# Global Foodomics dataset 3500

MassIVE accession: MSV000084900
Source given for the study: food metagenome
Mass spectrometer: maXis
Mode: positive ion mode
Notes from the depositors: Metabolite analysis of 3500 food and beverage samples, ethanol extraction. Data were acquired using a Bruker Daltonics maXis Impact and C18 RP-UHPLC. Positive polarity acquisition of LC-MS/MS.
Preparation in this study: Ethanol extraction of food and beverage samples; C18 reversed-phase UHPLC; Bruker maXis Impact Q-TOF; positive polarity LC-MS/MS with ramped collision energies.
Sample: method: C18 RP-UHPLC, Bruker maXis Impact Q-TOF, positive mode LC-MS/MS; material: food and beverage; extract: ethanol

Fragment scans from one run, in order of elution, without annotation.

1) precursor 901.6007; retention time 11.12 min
major (> 25 %): 901.600. minor (≤ 25 %): 157.122, 200.120, 245.222, 417.238, 475.282, 533.328, 591.369, 599.508, 601.522, 602.533, 603.520, 615.500, 616.495, 617.518, 649.410, 707.457, 708.461, 765.492, 881.583, 899.130, 899.617.

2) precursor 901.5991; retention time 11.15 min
major (> 25 %): 901.596. minor (≤ 25 %): 99.083, 157.122, 200.120, 337.153, 417.254, 475.286, 533.326, 591.371, 592.378, 597.485, 599.495, 601.524, 649.410, 707.464, 708.460, 765.505, 823.535, 881.579, 899.115, 899.607, 899.714.

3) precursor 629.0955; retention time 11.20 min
major (> 25 %): 629.096. minor (≤ 25 %): 505.340.

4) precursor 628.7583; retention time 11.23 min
major (> 25 %): 628.760. minor (≤ 25 %): 621.425, 625.315.

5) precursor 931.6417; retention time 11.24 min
major (> 25 %): 931.639. minor (≤ 25 %): 99.081, 335.152, 337.167, 339.157, 340.167, 389.248, 563.377, 573.487, 595.473, 596.480, 597.492, 598.495, 599.500, 600.517, 679.457, 737.493.

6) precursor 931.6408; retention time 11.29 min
major (> 25 %): 931.635. minor (≤ 25 %): 99.078, 189.006, 203.021, 215.138, 335.157, 337.166, 340.165, 475.281, 505.343, 573.486, 574.482, 591.371, 595.469, 597.487, 598.512, 599.504, 600.506, 621.414, 649.412, 707.467, 823.554.

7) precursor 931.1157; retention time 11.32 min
major (> 25 %): 931.119. minor (≤ 25 %): 87.046, 99.078, 335.156, 337.164, 339.162, 341.161, 533.343, 573.489, 591.369, 597.488, 598.492, 599.505, 600.503, 649.416, 707.453, 765.497, 823.538, 881.574, 928.140, 928.632, 929.144.

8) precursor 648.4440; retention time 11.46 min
major (> 25 %): 648.106, 648.440, 648.775. minor (≤ 25 %): 647.423, 647.756, 648.354.

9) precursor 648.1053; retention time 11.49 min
major (> 25 %): 648.106. minor (≤ 25 %): 438.786, 632.425.

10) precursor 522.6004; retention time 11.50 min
major (> 25 %): 522.597. minor (≤ 25 %): 252.272, 264.268, 265.273, 270.314, 282.280, 506.536.

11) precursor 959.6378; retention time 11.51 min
major (> 25 %): 959.638. minor (≤ 25 %): 157.124, 258.161, 475.288, 591.367, 621.427, 649.415, 650.416, 679.450, 737.517, 765.503, 823.538, 900.717, 957.667.

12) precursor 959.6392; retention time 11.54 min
major (> 25 %): 959.637. minor (≤ 25 %): 175.133, 200.119, 475.288, 533.327, 591.364, 649.411, 707.448, 765.495, 823.534, 899.727, 957.167, 957.662.

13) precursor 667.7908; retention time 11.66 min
major (> 25 %): 667.792. minor (≤ 25 %): 651.764, 665.581.

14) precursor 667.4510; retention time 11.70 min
major (> 25 %): 667.452. minor (≤ 25 %): 651.770.

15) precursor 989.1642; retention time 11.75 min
major (> 25 %): 989.163. minor (≤ 25 %): 87.045, 200.121, 496.781, 986.670.

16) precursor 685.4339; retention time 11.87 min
major (> 25 %): 685.435. minor (≤ 25 %): 683.435.

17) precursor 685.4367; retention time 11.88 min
major (> 25 %): 685.436. minor (≤ 25 %): 683.435.

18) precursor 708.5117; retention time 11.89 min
major (> 25 %): 495.267, 551.330, 552.334, 607.392, 608.394, 663.453, 664.458. minor (≤ 25 %): 439.207, 496.269, 553.331, 609.397, 665.466.

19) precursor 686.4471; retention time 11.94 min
major (> 25 %): 686.450. minor (≤ 25 %): 670.780, 671.114, 683.372.

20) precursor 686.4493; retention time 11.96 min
major (> 25 %): 686.449. minor (≤ 25 %): 394.240, 467.311, 670.779, 671.125, 683.374, 683.436, 684.450.

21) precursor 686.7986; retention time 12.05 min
major (> 25 %): 686.799. minor (≤ 25 %): 447.291, 670.789, 671.128, 671.451, 683.441.

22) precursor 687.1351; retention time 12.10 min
major (> 25 %): 687.136. minor (≤ 25 %): 409.259, 438.288, 447.284, 496.328, 554.358, 683.431, 685.431.

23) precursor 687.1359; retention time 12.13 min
major (> 25 %): 687.134. minor (≤ 25 %): 380.240, 437.283, 438.283, 496.334, 685.434.

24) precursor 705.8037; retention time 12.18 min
major (> 25 %): 705.799. minor (≤ 25 %): 452.783, 690.132, 690.480, 690.797.

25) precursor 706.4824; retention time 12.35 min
major (> 25 %): 706.482. minor (≤ 25 %): 467.309, 621.423.

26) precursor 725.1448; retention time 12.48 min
major (> 25 %): 725.148. minor (≤ 25 %): 685.433, 706.146, 706.481, 709.471, 710.147.

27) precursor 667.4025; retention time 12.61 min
major (> 25 %): 667.404. minor (≤ 25 %): 646.923.

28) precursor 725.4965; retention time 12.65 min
major (> 25 %): 725.493. minor (≤ 25 %): 685.438, 686.432.

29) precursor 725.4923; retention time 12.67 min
major (> 25 %): 725.493. minor (≤ 25 %): 685.439.
